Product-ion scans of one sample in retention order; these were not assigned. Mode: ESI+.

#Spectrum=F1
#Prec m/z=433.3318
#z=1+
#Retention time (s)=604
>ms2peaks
289.134: 100 / 141.119: 88 / 275.146: 88 / 127.082: 81 / 85.076: 45 / 293.141: 24 / 307.170: 24 / 149.001: 24 / 99.074: 18 / 415.282: 9 /
321.020: 4 / 416.332: 4 / 83.099: 3
$$$$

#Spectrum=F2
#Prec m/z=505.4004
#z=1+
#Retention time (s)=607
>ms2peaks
497.066: 100 / 487.480: 15 / 445.294: 10 / 447.205: 9 / 488.321: 7 / 489.140: 3
$$$$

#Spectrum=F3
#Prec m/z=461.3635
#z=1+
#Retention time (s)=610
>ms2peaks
141.124: 100 / 289.119: 98 / 303.178: 84 / 223.123: 82 / 155.132: 63 / 429.364: 59 / 99.130: 53 / 307.183: 50 / 321.204: 36 / 428.413: 18 /
401.354: 18 / 443.376: 17 / 205.143: 15 / 83.092: 13
$$$$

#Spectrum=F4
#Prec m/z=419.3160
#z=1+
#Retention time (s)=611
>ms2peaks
275.140: 100 / 127.097: 65 / 149.052: 28 / 293.182: 28 / 261.192: 12 / 401.205: 10 / 141.110: 10 / 289.188: 7 / 113.128: 6 / 307.189: 3
$$$$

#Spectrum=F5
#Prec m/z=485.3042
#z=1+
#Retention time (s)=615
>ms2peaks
329.172: 100 / 330.176: 99 / 344.193: 71 / 275.169: 54 / 343.189: 43 / 256.263: 32 / 181.084: 26 / 137.098: 22
$$$$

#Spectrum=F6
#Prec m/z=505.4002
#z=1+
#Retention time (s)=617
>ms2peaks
497.066: 100 / 487.411: 13 / 445.299: 7 / 469.557: 4 / 349.890: 3
$$$$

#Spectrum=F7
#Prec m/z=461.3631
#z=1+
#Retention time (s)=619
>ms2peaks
289.159: 100 / 141.116: 87 / 303.133: 79 / 155.122: 61 / 99.107: 51 / 307.194: 48 / 85.093: 44 / 321.196: 41 / 149.068: 9 / 113.119: 6 /
452.824: 6 / 443.449: 5 / 167.059: 3
$$$$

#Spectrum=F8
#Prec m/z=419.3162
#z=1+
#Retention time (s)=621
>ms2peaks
275.087: 100 / 127.136: 63 / 293.171: 28 / 149.021: 24 / 85.117: 20 / 401.130: 11 / 261.054: 10 / 289.114: 9 / 71.070: 7 / 402.230: 3
$$$$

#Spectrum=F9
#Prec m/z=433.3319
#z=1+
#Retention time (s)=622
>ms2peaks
275.093: 100 / 289.065: 99 / 141.105: 82 / 127.085: 72 / 85.086: 43 / 293.158: 28 / 307.180: 25 / 149.012: 22 / 99.081: 18 / 415.265: 6 /
416.221: 5
$$$$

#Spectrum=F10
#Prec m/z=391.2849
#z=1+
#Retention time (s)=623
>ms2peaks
149.010: 100 / 280.159: 96 / 150.016: 54 / 279.153: 49 / 113.067: 33 / 71.091: 21 / 167.068: 20 / 114.106: 18 / 262.174: 12 / 261.078: 11 /
168.000: 8 / 374.248: 8 / 375.299: 5
$$$$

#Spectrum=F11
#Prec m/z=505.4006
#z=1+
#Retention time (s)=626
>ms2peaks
496.819: 100 / 497.484: 42 / 487.368: 25 / 488.428: 14 / 447.366: 10 / 370.803: 6 / 419.490: 3 / 459.227: 3
$$$$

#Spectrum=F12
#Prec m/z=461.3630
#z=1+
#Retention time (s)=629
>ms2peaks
289.106: 100 / 141.111: 84 / 303.121: 79 / 155.144: 64 / 99.091: 50 / 85.114: 46 / 307.172: 40 / 321.205: 39 / 83.098: 11 / 452.980: 10 /
461.361: 8 / 149.122: 8 / 269.299: 6 / 443.325: 5
$$$$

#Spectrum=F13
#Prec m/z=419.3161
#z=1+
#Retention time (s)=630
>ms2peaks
275.104: 100 / 127.084: 65 / 293.120: 30 / 148.967: 26 / 261.073: 11 / 289.217: 9 / 401.335: 8 / 71.063: 8 / 141.131: 8 / 113.119: 6 /
363.271: 4 / 279.166: 3
$$$$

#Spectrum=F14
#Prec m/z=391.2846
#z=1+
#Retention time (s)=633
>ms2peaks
149.013: 100 / 280.140: 91 / 150.025: 54 / 279.164: 50 / 113.077: 39 / 167.041: 18 / 114.135: 17 / 262.158: 17 / 261.052: 11 / 167.986: 9 /
374.271: 8 / 375.223: 4
$$$$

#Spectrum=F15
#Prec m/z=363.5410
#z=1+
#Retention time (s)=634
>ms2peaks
90.126: 100 / 123.117: 43 / 123.081: 39 / 91.860: 37 / 213.142: 34 / 193.199: 33 / 264.237: 31 / 151.076: 31 / 221.029: 29 / 113.030: 29 /
249.802: 29
$$$$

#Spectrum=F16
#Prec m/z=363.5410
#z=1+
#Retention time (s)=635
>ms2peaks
345.421: 100 / 247.191: 11 / 307.074: 6 / 305.100: 6 / 303.175: 4 / 149.084: 4 / 319.155: 4 / 317.175: 3
$$$$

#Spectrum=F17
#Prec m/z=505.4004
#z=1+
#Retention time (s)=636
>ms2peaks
497.080: 100 / 487.499: 19 / 488.422: 5 / 445.356: 4 / 403.408: 3
$$$$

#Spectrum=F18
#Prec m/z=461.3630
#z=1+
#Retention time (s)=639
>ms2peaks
289.175: 100 / 141.087: 98 / 303.100: 92 / 155.122: 72 / 307.203: 55 / 99.090: 53 / 321.216: 40 / 83.120: 10 / 452.894: 10 / 149.037: 9 /
443.408: 5 / 166.962: 4 / 269.339: 4 / 425.390: 4
$$$$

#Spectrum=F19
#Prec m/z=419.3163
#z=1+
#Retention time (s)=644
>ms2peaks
275.097: 100 / 127.108: 63 / 149.024: 28 / 293.146: 28 / 85.114: 21 / 261.122: 11 / 401.322: 9 / 289.235: 9 / 141.133: 7 / 71.083: 7
$$$$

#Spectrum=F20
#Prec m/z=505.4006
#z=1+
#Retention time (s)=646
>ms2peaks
497.038: 100 / 487.501: 11 / 488.545: 6 / 499.664: 3 / 445.453: 3
$$$$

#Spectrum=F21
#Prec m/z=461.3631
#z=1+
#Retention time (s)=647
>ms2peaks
289.179: 100 / 141.124: 100 / 303.122: 78 / 155.125: 68 / 99.093: 53 / 307.184: 46 / 85.100: 46 / 321.212: 39 / 149.035: 10 / 83.113: 10 /
452.925: 8 / 167.023: 4 / 443.380: 4
$$$$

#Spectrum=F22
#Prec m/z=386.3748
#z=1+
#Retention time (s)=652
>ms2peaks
369.182: 100 / 368.367: 96 / 326.359: 37 / 331.134: 24 / 327.249: 17 / 351.431: 16 / 255.122: 13 / 341.082: 13 / 183.205: 11 / 354.253: 11 /
311.358: 8 / 275.316: 7 / 139.141: 7 / 328.201: 6
$$$$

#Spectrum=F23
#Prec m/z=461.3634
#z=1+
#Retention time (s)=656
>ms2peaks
289.086: 100 / 141.137: 82 / 303.103: 81 / 155.132: 64 / 99.090: 49 / 307.155: 43 / 85.082: 42 / 321.185: 38 / 148.989: 8 / 113.146: 6 /
443.338: 5 / 452.907: 4 / 401.490: 3
$$$$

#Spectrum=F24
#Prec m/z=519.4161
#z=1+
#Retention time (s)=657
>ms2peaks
501.372: 100 / 504.264: 27 / 461.315: 19 / 459.371: 17 / 502.252: 14 / 284.093: 12 / 445.393: 12 / 413.204: 12 / 434.671: 10 / 484.053: 8 /
475.375: 8 / 327.295: 7 / 415.264: 7 / 503.235: 7
$$$$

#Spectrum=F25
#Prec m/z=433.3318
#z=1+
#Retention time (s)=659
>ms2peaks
275.129: 100 / 289.095: 99 / 141.134: 80 / 127.110: 77 / 85.107: 46 / 293.158: 32 / 307.187: 27 / 149.017: 22 / 99.089: 20 / 415.509: 10 /
416.398: 4 / 287.184: 3
$$$$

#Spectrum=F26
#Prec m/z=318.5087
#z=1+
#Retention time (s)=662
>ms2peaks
95.125: 100 / 301.201: 7 / 109.145: 7 / 149.154: 7 / 208.785: 7 / 124.111: 6 / 137.183: 4 / 260.197: 3 / 190.214: 3
$$$$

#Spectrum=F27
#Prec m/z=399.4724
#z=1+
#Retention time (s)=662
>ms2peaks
299.147: 100 / 358.433: 73 / 381.204: 27 / 199.096: 14 / 255.146: 11 / 311.258: 10 / 382.339: 8 / 339.190: 7 / 353.269: 7 / 376.399: 6 /
267.116: 6 / 341.288: 4 / 129.097: 3 / 181.167: 3
$$$$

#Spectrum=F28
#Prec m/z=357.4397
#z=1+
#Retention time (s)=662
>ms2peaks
357.439: 100 / 356.433: 12 / 357.148: 5 / 357.244: 1 / 357.365: 1 / 357.333: 1
$$$$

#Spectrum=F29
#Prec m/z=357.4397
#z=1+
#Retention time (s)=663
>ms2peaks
339.129: 100 / 311.238: 41 / 297.111: 39 / 269.023: 29 / 340.320: 24 / 283.105: 19 / 265.254: 14 / 209.169: 13 / 321.220: 12 / 227.275: 11 /
245.301: 11 / 225.160: 11 / 113.064: 10 / 123.129: 10
$$$$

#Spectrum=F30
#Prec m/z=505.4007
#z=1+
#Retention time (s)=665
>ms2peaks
496.845: 100 / 497.472: 46 / 487.492: 34 / 281.186: 18 / 416.971: 16 / 488.422: 15 / 459.439: 13 / 285.240: 11 / 486.178: 9 / 441.695: 7 /
443.229: 6 / 400.115: 5 / 433.457: 5 / 429.441: 5
$$$$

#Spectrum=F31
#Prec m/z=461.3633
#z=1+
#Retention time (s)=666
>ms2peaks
289.079: 100 / 141.106: 88 / 303.186: 75 / 155.119: 67 / 99.077: 47 / 307.145: 47 / 85.094: 42 / 321.189: 39 / 149.013: 10 / 113.095: 9 /
452.750: 8 / 443.365: 3
$$$$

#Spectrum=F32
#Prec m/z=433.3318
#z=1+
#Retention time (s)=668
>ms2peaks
275.076: 100 / 289.102: 99 / 141.115: 86 / 127.097: 74 / 307.279: 26 / 293.235: 25 / 149.013: 25 / 99.131: 19 / 415.338: 7 / 416.358: 4
$$$$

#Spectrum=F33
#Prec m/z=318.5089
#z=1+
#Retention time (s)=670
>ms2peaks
223.035: 100 / 136.179: 38 / 300.354: 29 / 198.247: 24 / 219.280: 20 / 122.163: 19 / 214.083: 19 / 223.900: 15
$$$$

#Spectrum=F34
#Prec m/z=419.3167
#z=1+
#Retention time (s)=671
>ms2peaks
149.024: 100 / 180.102: 57 / 120.081: 47 / 181.106: 15 / 376.455: 13 / 377.460: 10 / 121.084: 9 / 133.086: 4 / 98.975: 3
$$$$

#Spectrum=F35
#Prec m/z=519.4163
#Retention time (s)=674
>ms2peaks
501.556: 100 / 503.186: 83 / 502.346: 74 / 459.295: 68 / 281.104: 56 / 483.416: 30 / 433.468: 24 / 500.810: 17 / 461.287: 15 / 431.328: 14 /
476.579: 13 / 327.281: 12 / 299.115: 12 / 313.237: 11
$$$$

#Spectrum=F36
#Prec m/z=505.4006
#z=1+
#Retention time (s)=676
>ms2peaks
496.957: 100 / 473.484: 77 / 487.519: 71 / 449.277: 28 / 459.191: 26 / 445.135: 25 / 447.263: 15 / 391.119: 13 / 488.306: 13 / 471.372: 12 /
497.786: 10 / 469.534: 10 / 280.830: 10 / 475.347: 10
$$$$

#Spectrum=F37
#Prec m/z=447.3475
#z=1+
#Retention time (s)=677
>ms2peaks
290.122: 100 / 141.067: 91 / 289.102: 65 / 142.092: 50 / 85.082: 29 / 308.175: 27 / 99.042: 27 / 307.150: 17 / 100.080: 10 / 149.004: 8
$$$$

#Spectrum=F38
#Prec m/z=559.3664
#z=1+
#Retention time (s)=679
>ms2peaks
541.484: 100 / 542.479: 40 / 503.293: 27 / 499.268: 22 / 345.052: 22 / 540.638: 20 / 501.429: 20 / 485.289: 18 / 471.113: 18 / 427.142: 16 /
524.393: 12 / 534.128: 12 / 523.773: 11 / 515.325: 11
$$$$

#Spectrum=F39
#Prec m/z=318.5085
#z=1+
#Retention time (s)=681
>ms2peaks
191.217: 100 / 300.711: 66 / 169.111: 58 / 108.142: 48 / 271.036: 37 / 106.127: 32 / 315.702: 32 / 271.797: 27 / 126.110: 24 / 233.178: 23 /
199.922: 20 / 219.805: 17
$$$$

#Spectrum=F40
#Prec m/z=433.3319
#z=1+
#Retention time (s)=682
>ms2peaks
289.068: 100 / 275.056: 95 / 141.100: 84 / 127.061: 62 / 85.088: 45 / 149.054: 26 / 293.114: 24 / 307.157: 21 / 99.092: 16 / 415.368: 10 /
416.251: 4
$$$$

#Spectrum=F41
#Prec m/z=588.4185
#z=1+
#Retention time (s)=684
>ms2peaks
570.438: 100 / 571.411: 77 / 569.433: 62 / 529.427: 28 / 528.352: 27 / 501.266: 25 / 553.372: 23 / 503.223: 22 / 511.186: 21 / 552.263: 21 /
527.638: 20 / 499.551: 18 / 530.543: 16 / 525.379: 16
$$$$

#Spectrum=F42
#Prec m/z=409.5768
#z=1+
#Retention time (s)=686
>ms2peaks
109.136: 100 / 378.187: 6
$$$$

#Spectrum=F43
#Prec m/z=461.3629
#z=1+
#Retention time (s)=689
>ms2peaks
289.101: 100 / 303.092: 88 / 141.088: 83 / 155.147: 65 / 99.080: 48 / 307.166: 44 / 85.087: 43 / 321.164: 31 / 148.958: 10 / 113.092: 8 /
452.942: 3
$$$$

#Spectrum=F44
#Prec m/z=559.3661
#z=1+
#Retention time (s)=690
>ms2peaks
503.227: 100 / 541.435: 20 / 542.505: 8 / 345.240: 6 / 359.235: 6 / 504.296: 5 / 499.062: 5 / 501.296: 4 / 540.699: 3 / 550.437: 3
$$$$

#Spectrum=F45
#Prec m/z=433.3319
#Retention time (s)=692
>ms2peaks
134.134: 100 / 149.024: 55 / 133.128: 37
$$$$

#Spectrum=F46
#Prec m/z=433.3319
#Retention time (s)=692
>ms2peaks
275.112: 100 / 289.125: 96 / 127.104: 74 / 141.146: 73 / 85.108: 48 / 134.102: 38 / 293.169: 25 / 149.018: 21 / 307.187: 21 / 99.130: 19 /
133.093: 15 / 414.738: 7
$$$$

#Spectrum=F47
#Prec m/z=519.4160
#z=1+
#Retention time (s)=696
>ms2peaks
501.492: 100 / 461.424: 72 / 483.355: 48 / 459.352: 43 / 460.343: 39 / 502.245: 36 / 387.337: 18 / 456.351: 13 / 445.388: 12 / 510.978: 12 /
457.312: 10 / 431.223: 10 / 429.420: 9 / 475.238: 9
$$$$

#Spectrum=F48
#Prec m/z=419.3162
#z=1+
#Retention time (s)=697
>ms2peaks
275.069: 100 / 127.099: 60 / 149.018: 26 / 293.145: 25 / 85.110: 21 / 419.318: 16 / 261.074: 12 / 289.173: 9 / 113.057: 7 / 71.085: 7 /
401.312: 6 / 359.430: 5 / 358.442: 5 / 363.188: 3
$$$$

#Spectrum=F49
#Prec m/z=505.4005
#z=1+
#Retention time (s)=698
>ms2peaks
311.299: 100 / 496.851: 24 / 487.578: 14 / 488.335: 10 / 497.485: 7 / 363.347: 7 / 462.106: 5 / 496.099: 5 / 265.193: 5 / 449.495: 4 /
445.190: 4 / 447.259: 4
$$$$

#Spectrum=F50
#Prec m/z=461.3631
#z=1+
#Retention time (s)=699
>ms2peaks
289.086: 100 / 141.146: 90 / 303.098: 79 / 155.111: 59 / 99.103: 46 / 307.142: 40 / 85.091: 38 / 321.168: 28 / 83.097: 9 / 149.047: 8 /
397.273: 5 / 443.337: 5 / 401.243: 4 / 398.319: 4
$$$$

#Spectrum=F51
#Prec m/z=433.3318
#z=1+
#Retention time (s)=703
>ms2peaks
289.042: 100 / 275.147: 91 / 141.088: 82 / 127.074: 72 / 85.102: 44 / 293.138: 30 / 307.188: 26 / 149.008: 25 / 99.066: 21 / 397.250: 13 /
415.271: 8 / 416.396: 3
$$$$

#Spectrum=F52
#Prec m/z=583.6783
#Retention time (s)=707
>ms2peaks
565.381: 100 / 525.625: 86 / 523.253: 83 / 566.488: 49 / 547.104: 48 / 524.515: 32 / 548.030: 28 / 509.427: 27 / 538.400: 23 / 553.483: 23 /
539.177: 18 / 526.368: 17 / 567.712: 16 / 379.153: 15
$$$$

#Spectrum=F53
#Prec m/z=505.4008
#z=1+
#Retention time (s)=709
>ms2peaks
391.218: 100 / 186.862: 82 / 470.825: 81 / 269.301: 76 / 154.830: 75
$$$$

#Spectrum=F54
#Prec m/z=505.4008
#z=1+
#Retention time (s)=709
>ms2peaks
496.932: 100 / 487.519: 44 / 445.381: 21 / 463.467: 11 / 162.142: 9 / 489.422: 8 / 271.249: 7 / 474.941: 7 / 421.422: 7 / 488.374: 6 /
484.962: 6 / 207.184: 6 / 460.267: 5 / 459.349: 5
$$$$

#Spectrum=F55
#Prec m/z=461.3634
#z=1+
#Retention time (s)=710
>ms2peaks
311.253: 100 / 289.124: 61 / 303.109: 55 / 141.094: 53 / 155.094: 40 / 99.070: 29 / 307.149: 28 / 85.085: 25 / 321.174: 18 / 83.088: 6 /
149.072: 6 / 113.091: 6 / 288.113: 5 / 443.325: 4
$$$$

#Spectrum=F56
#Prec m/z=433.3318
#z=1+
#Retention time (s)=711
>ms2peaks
289.124: 100 / 275.097: 95 / 141.079: 86 / 127.077: 74 / 85.090: 52 / 293.117: 26 / 148.989: 25 / 307.132: 22 / 99.072: 20 / 415.168: 11 /
274.273: 7 / 416.258: 5
$$$$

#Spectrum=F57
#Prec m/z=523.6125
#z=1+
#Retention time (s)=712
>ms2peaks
206.112: 100 / 205.106: 78 / 164.124: 60 / 224.145: 55 / 163.117: 47 / 223.139: 23 / 207.118: 20 / 204.100: 11 / 505.605: 6 / 191.113: 6 /
133.085: 6 / 504.598: 5 / 192.119: 5 / 162.111: 5
$$$$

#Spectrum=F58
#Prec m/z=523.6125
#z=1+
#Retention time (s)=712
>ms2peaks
224.166: 100 / 463.652: 98 / 490.695: 74 / 505.653: 54 / 223.183: 46 / 206.112: 43 / 504.689: 43 / 205.149: 37 / 462.685: 31 / 207.127: 10 /
164.143: 9 / 163.146: 8 / 204.121: 5 / 503.673: 5
$$$$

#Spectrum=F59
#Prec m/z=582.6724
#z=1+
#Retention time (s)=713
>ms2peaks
565.431: 100 / 522.304: 62 / 564.412: 60 / 523.308: 51 / 524.480: 50 / 443.095: 40 / 526.305: 28 / 547.390: 24 / 453.314: 15 / 538.382: 15 /
525.311: 14 / 452.305: 14 / 505.524: 14 / 496.720: 13
$$$$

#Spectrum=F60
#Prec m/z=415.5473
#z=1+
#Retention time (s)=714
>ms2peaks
115.085: 100
$$$$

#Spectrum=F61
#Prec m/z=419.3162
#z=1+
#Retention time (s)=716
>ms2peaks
275.095: 100 / 127.090: 57 / 293.134: 26 / 148.992: 25 / 85.081: 17 / 261.054: 11 / 289.098: 10 / 401.262: 7 / 113.071: 6 / 141.157: 6 /
71.074: 6 / 363.227: 3
$$$$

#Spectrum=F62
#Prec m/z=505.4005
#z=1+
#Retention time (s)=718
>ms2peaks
487.303: 100 / 488.299: 59 / 497.441: 57 / 445.417: 56 / 496.792: 55 / 364.102: 26 / 469.288: 24 / 447.198: 24 / 431.293: 23 / 417.322: 19 /
498.197: 19 / 430.276: 18 / 461.310: 17 / 464.775: 15
$$$$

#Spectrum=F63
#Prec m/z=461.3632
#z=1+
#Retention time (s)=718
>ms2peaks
289.103: 100 / 141.072: 81 / 303.168: 79 / 155.089: 67 / 99.084: 49 / 85.105: 39 / 307.166: 39 / 321.179: 31 / 149.017: 10 / 83.061: 8 /
113.105: 6 / 311.356: 3
$$$$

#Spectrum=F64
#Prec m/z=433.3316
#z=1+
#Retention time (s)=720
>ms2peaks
275.115: 100 / 289.094: 97 / 141.129: 82 / 127.122: 64 / 85.098: 47 / 293.151: 26 / 149.009: 25 / 307.196: 24 / 99.080: 21 / 377.179: 5 /
415.466: 5
$$$$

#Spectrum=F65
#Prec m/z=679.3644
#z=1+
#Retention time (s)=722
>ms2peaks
623.447: 100 / 661.515: 99 / 662.568: 63 / 619.581: 27 / 605.435: 19 / 567.397: 12 / 336.194: 12 / 621.445: 11 / 293.097: 10 / 503.226: 9 /
343.139: 9 / 674.163: 9 / 601.513: 8 / 594.308: 8
$$$$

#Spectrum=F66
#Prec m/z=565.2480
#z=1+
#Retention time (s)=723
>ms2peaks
509.174: 100 / 335.137: 19 / 271.187: 11 / 565.242: 8 / 453.105: 7 / 279.076: 6 / 241.182: 4 / 215.116: 4
$$$$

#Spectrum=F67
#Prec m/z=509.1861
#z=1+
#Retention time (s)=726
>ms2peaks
453.123: 100 / 509.184: 38 / 460.081: 26 / 223.067: 12 / 279.091: 8 / 397.043: 5 / 237.068: 4 / 238.111: 4
$$$$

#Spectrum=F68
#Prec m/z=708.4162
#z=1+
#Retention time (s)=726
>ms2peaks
621.432: 100 / 690.586: 93 / 227.182: 79 / 691.613: 78 / 612.422: 64 / 648.179: 52 / 623.246: 35 / 699.662: 25 / 672.411: 23 / 650.342: 19 /
269.087: 19 / 564.222: 18 / 622.408: 17 / 607.452: 17
$$$$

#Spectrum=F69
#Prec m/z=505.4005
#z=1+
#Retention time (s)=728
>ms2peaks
487.496: 100 / 496.806: 52 / 445.441: 37 / 488.531: 27 / 459.477: 15 / 417.414: 14 / 443.120: 14 / 497.499: 10 / 486.576: 10 / 469.670: 9 /
499.422: 9 / 384.281: 9 / 343.424: 8 / 365.365: 7
$$$$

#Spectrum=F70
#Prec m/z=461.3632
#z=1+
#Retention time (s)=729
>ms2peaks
289.120: 100 / 303.150: 88 / 141.147: 82 / 155.159: 66 / 99.112: 48 / 307.191: 48 / 321.214: 32 / 239.087: 16 / 237.137: 13 / 83.096: 10 /
149.037: 9 / 113.130: 8 / 238.051: 6
$$$$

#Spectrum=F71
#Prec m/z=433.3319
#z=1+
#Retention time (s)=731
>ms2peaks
289.084: 100 / 275.150: 97 / 141.113: 75 / 127.130: 69 / 85.103: 43 / 293.159: 26 / 307.178: 25 / 149.035: 20 / 377.165: 16 / 415.209: 9 /
321.003: 5 / 279.164: 4
$$$$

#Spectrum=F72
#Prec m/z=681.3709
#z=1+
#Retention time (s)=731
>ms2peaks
622.378: 100 / 673.116: 56 / 625.456: 47 / 663.590: 47 / 621.368: 33 / 662.743: 29 / 623.358: 15 / 596.160: 12 / 645.479: 12 / 664.556: 11 /
624.524: 10 / 607.463: 10 / 612.301: 9 / 479.449: 9
$$$$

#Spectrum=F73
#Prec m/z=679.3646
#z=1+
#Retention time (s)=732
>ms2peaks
661.559: 100 / 623.362: 55 / 662.539: 40 / 619.639: 16 / 529.751: 14 / 567.466: 14 / 607.598: 12 / 477.583: 10 / 545.462: 10 / 465.361: 9 /
586.003: 9 / 365.280: 8 / 479.233: 7 / 444.273: 7
$$$$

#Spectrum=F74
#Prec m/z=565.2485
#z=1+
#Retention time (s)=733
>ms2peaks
509.205: 100 / 335.137: 18 / 271.188: 11 / 453.200: 7 / 279.077: 6 / 241.244: 5 / 215.079: 4 / 547.413: 4
$$$$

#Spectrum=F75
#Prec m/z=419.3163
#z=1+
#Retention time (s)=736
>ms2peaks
275.120: 100 / 127.128: 58 / 293.179: 28 / 149.025: 25 / 85.113: 20 / 261.136: 11 / 289.055: 9 / 141.122: 7 / 113.133: 6 / 401.374: 4 /
359.339: 3
$$$$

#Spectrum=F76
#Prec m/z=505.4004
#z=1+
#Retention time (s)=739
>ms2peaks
496.951: 100 / 487.457: 66 / 445.226: 57 / 497.796: 52 / 488.431: 35 / 469.493: 26 / 424.713: 24 / 324.165: 23 / 265.101: 20 / 492.058: 18 /
470.461: 16 / 489.138: 16 / 300.218: 15 / 416.987: 15
$$$$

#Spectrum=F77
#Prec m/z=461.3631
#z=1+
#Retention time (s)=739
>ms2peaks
289.111: 100 / 303.140: 80 / 141.105: 73 / 155.157: 62 / 99.116: 42 / 307.169: 37 / 321.229: 26 / 149.135: 10 / 167.101: 4 / 301.765: 3
$$$$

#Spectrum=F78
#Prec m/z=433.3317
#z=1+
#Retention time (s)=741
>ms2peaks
275.109: 100 / 289.065: 91 / 141.085: 77 / 127.058: 75 / 85.122: 45 / 293.126: 25 / 149.046: 24 / 307.139: 21 / 415.209: 7 / 416.239: 4
$$$$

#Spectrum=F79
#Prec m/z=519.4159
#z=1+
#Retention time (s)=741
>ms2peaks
501.385: 100 / 459.273: 36 / 461.312: 24 / 483.423: 14 / 445.242: 13 / 500.764: 12 / 415.058: 12 / 510.867: 12 / 475.178: 11 / 327.132: 10 /
487.399: 10 / 473.433: 9 / 502.315: 8 / 460.249: 8
$$$$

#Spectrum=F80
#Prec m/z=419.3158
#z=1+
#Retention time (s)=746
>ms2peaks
275.115: 100 / 127.092: 62 / 293.135: 29 / 149.017: 25 / 85.102: 18 / 261.169: 13 / 419.315: 11 / 289.144: 9 / 71.105: 8 / 141.150: 7 /
113.077: 6 / 401.263: 5
$$$$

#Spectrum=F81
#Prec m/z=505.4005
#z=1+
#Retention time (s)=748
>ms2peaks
497.295: 100 / 488.347: 91 / 487.473: 63 / 445.145: 39 / 488.984: 31 / 281.188: 24 / 446.769: 23 / 428.375: 22 / 162.143: 22 / 321.231: 21 /
421.415: 21 / 365.452: 21 / 378.375: 20 / 271.210: 20
$$$$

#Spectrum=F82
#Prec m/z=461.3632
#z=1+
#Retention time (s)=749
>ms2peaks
289.124: 100 / 303.121: 83 / 141.108: 77 / 155.113: 62 / 99.097: 46 / 85.111: 40 / 307.165: 38 / 321.132: 30 / 149.030: 10 / 83.105: 8 /
113.122: 6 / 166.958: 4
$$$$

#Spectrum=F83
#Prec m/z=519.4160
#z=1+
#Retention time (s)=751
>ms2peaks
501.392: 100 / 459.368: 38 / 474.452: 33 / 461.224: 31 / 435.080: 21 / 502.482: 17 / 483.426: 14 / 463.505: 13 / 473.521: 12 / 361.428: 10 /
513.949: 9 / 387.145: 9 / 475.251: 9 / 297.283: 8
$$$$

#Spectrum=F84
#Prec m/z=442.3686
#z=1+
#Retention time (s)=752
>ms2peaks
424.349: 100 / 425.330: 64 / 382.264: 45 / 357.080: 36 / 369.322: 36 / 313.204: 31 / 383.293: 20 / 407.301: 18 / 384.268: 16 / 316.234: 12 /
311.242: 11 / 385.137: 11 / 399.251: 11 / 406.352: 10
$$$$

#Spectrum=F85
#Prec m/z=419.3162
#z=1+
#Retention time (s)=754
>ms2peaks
275.102: 100 / 127.119: 63 / 149.027: 28 / 293.169: 25 / 419.311: 13 / 261.155: 12 / 141.144: 10 / 289.201: 9 / 401.151: 8 / 113.071: 7 /
71.092: 7
$$$$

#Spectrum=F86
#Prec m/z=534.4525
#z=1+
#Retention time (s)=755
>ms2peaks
489.327: 100 / 516.368: 81 / 517.203: 60 / 474.371: 31 / 475.237: 22 / 452.443: 21 / 476.210: 15 / 312.313: 15 / 499.324: 14 / 473.509: 12 /
461.462: 12 / 329.318: 10 / 492.548: 10 / 447.391: 10
$$$$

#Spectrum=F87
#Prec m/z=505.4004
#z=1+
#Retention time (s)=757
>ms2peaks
487.436: 100 / 496.993: 89 / 488.224: 53 / 447.233: 30 / 445.336: 28 / 407.219: 26 / 405.407: 21 / 296.231: 19 / 470.164: 16 / 369.356: 15 /
489.003: 15 / 441.447: 14 / 401.405: 12 / 418.379: 12
$$$$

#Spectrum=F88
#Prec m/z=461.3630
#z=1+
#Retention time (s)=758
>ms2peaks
289.125: 100 / 141.134: 85 / 303.215: 79 / 155.155: 70 / 307.207: 41 / 321.234: 34 / 149.128: 10 / 113.126: 8 / 167.073: 4
$$$$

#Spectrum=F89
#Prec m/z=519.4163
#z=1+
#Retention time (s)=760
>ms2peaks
501.370: 100 / 502.274: 29 / 461.219: 22 / 415.047: 20 / 483.203: 20 / 458.859: 19 / 459.536: 16 / 416.102: 13 / 445.286: 10 / 431.347: 10 /
511.285: 10 / 443.273: 9 / 510.380: 8 / 371.235: 8
$$$$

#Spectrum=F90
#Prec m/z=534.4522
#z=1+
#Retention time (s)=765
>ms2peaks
534.457: 100 / 516.390: 42 / 517.310: 26 / 489.308: 16 / 474.293: 15 / 499.176: 10 / 452.325: 9 / 347.328: 9 / 449.130: 8 / 475.234: 7 /
490.246: 7 / 476.417: 7 / 477.304: 7 / 491.235: 6
$$$$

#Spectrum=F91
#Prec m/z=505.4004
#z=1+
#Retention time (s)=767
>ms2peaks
487.401: 100 / 497.022: 74 / 488.445: 32 / 445.197: 27 / 420.373: 20 / 370.802: 20 / 341.870: 15 / 421.153: 14 / 463.929: 13 / 405.314: 13 /
447.011: 13 / 123.063: 13 / 205.124: 12 / 384.758: 11
$$$$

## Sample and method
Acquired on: LTQ Velos ETD
Method: lipidomics LC-MS/MS positive mode
Run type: pooled QC
Project: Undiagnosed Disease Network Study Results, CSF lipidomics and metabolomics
